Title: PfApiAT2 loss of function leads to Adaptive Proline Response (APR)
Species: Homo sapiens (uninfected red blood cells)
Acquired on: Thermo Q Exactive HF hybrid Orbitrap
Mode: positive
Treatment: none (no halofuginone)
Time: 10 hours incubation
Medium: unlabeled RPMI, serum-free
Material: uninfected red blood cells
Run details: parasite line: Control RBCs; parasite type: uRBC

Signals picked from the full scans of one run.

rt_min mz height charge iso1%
1.77 563.443 2.6e5 - -
1.78 553.390 2.2e6 1 31
1.78 463.378 6.7e5 1 29
1.78 576.465 6.4e5 1 35
1.78 297.242 4.4e5 1 22
1.78 558.488 3.3e5 1 45
1.78 295.226 3.2e5 1 22
1.78 445.367 3.0e5 1 29
1.78 269.247 2.9e5 - -
1.78 619.308 2.8e5 1 33
1.78 279.231 2.6e5 - -
1.78 594.160 9.8e5 1 37
1.78 307.096 7.5e5 1 22
1.78 294.951 3.0e5 - -
1.79 512.415 4.6e5 1 27
1.79 469.365 4.1e5 1 31
1.79 415.357 3.2e5 1 34
1.79 313.273 2.5e5 - -
1.79 95.085 2.5e5 - -
1.79 517.371 4.6e5 1 36
1.79 179.970 3.1e5 - -
1.80 441.334 2.7e5 1 38
1.80 223.988 2.8e6 - -
1.80 383.330 1.6e6 - -
1.80 272.969 1.4e6 - -
1.80 200.972 1.2e6 - -
1.80 123.117 4.4e5 - -
1.80 229.194 3.8e5 - -
1.80 179.179 3.7e5 - -
1.80 181.949 2.6e5 - -
1.80 147.076 2.5e5 - -
1.81 265.003 2.1e6 - -
1.81 397.382 1.8e6 1 32
1.81 243.210 1.5e6 1 18
1.81 147.117 1.2e6 1 12
1.81 135.117 1.1e6 1 18
1.81 121.101 9.7e5 - -
1.81 367.336 9.0e5 1 29
1.81 395.366 9.0e5 1 36
1.81 569.316 8.9e5 1 52
